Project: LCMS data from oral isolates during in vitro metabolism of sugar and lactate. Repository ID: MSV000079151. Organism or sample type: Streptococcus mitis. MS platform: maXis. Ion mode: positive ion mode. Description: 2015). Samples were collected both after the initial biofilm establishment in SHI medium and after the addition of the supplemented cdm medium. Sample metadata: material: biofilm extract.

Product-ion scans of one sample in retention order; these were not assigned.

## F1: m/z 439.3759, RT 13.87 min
149.130:11 236.985:12 243.167:12 282.286:14 301.208:14 402.025:18 420.313:10 437.231:13 437.359:14 439.376:100

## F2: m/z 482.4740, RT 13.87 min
240.229:100 257.266:15 310.310:35 311.317:76 312.317:22 443.325:16 480.359:14 480.511:22 480.547:38 482.473:54

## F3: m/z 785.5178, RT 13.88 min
150.128:51 151.130:22 206.135:24 524.831:21 651.876:31 710.798:20 781.543:21 782.491:21 783.595:24 785.512:100

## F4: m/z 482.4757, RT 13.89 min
240.234:87 241.233:45 242.247:100 310.309:51 311.312:76 312.320:58 480.296:39 480.458:67 480.545:92 482.472:85

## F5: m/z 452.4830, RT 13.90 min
109.095:8 121.104:8 228.233:20 256.266:13 385.182:8 421.182:9 434.263:11 449.279:8 450.331:12 452.482:100

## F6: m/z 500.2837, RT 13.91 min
184.889:24 226.951:100 459.330:38 461.336:68 463.348:28 497.577:23 497.583:43 498.336:27 498.486:23 500.283:94

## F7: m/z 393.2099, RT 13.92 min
134.097:24 142.132:12 158.965:13 167.088:15 226.948:14 322.252:13 326.946:12 391.190:13 391.326:12 393.208:100

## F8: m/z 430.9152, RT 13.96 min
129.995:15 151.127:16 205.087:15 226.952:100 362.924:13 395.249:15 405.323:15 428.970:14 429.311:18 429.336:13

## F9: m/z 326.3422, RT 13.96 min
128.144:16 158.959:12 256.261:10 260.956:11 270.278:9 283.166:10 298.722:10 301.971:9 324.175:9 326.341:100

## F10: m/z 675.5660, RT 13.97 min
150.129:25 226.952:23 260.152:21 366.260:21 404.908:20 468.118:17 502.432:19 672.492:24 673.407:18 675.565:100

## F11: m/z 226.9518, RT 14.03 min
98.965:54 142.134:50 142.155:53 158.964:100 170.088:48 185.111:63 200.147:57 208.174:47 209.112:60 225.138:50

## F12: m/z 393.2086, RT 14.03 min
158.966:11 167.990:8 175.034:9 226.948:16 295.197:10 349.136:9 350.141:14 352.140:11 391.232:9 393.209:100

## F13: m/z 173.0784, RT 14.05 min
92.099:3 134.094:8 134.932:4 135.098:5 145.078:8 146.083:6 148.977:4 159.089:5 160.096:13 173.077:100

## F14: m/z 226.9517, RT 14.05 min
111.079:99 111.113:93 143.957:83 183.955:89 185.199:93 191.142:77 196.108:93 198.131:79 210.117:75 225.141:100

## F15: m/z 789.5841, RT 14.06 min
123.078:15 150.124:46 184.069:14 217.105:24 226.947:27 393.914:14 786.686:21 786.792:16 787.810:16 789.587:100

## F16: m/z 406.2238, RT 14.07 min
110.014:5 135.003:14 167.994:37 168.997:7 169.986:7 197.132:5 265.286:5 268.958:5 404.241:5 406.221:100

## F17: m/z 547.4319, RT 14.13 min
123.116:52 150.126:77 382.351:44 410.855:44 503.419:42 544.495:58 544.527:98 545.483:80 545.548:63 547.433:100

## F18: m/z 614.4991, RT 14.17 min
150.129:37 172.124:13 226.947:16 281.013:14 310.303:16 312.325:100 313.330:22 612.444:19 612.521:24 614.495:100

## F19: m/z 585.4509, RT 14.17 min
150.125:14 217.112:8 226.950:11 511.379:8 530.388:8 542.449:9 543.442:8 543.476:9 583.445:8 585.447:100

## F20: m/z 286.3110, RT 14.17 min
135.158:10 216.923:16 217.104:10 232.110:12 239.139:13 239.157:18 240.153:13 240.240:16 284.292:15 286.310:100

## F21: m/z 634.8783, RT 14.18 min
116.054:20 150.126:21 151.133:22 158.964:27 172.114:20 226.952:38 362.927:38 430.911:16 596.489:16 632.555:100

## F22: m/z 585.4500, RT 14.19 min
136.113:5 150.127:9 151.129:7 352.896:7 529.384:11 530.388:7 582.499:7 583.435:10 583.481:8 585.447:100

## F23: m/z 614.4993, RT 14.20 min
150.127:31 282.280:9 310.308:18 311.305:12 312.324:100 313.327:16 611.464:15 612.476:12 612.545:28 614.496:93

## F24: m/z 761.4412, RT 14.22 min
150.127:100 151.129:25 172.115:17 226.217:14 270.978:16 312.326:13 389.204:13 551.322:25 759.578:18 761.443:24

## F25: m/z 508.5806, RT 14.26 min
200.130:4 256.258:4 268.302:4 381.324:7 491.562:4 505.435:8 505.527:6 506.436:5 506.466:10 508.579:100

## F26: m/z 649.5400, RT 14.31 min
150.127:100 151.130:19 226.953:21 360.230:21 632.628:24 646.648:19 647.447:20 647.497:21 647.613:23 649.534:50

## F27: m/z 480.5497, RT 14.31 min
115.962:13 175.053:11 226.950:12 228.264:11 295.159:13 436.361:17 441.132:18 478.342:15 478.415:13 480.547:100

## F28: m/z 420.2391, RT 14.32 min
158.960:10 166.985:21 167.994:100 169.984:10 179.998:10 213.181:11 216.923:30 218.916:19 418.345:10 420.238:78

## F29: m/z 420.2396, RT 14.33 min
135.000:16 167.993:81 169.991:17 173.078:17 216.919:17 226.949:24 262.141:17 283.016:16 405.348:22 420.239:100

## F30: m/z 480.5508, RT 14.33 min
199.179:15 216.925:11 217.105:13 380.855:10 441.136:14 441.310:16 478.307:16 478.418:14 478.510:11 480.549:100
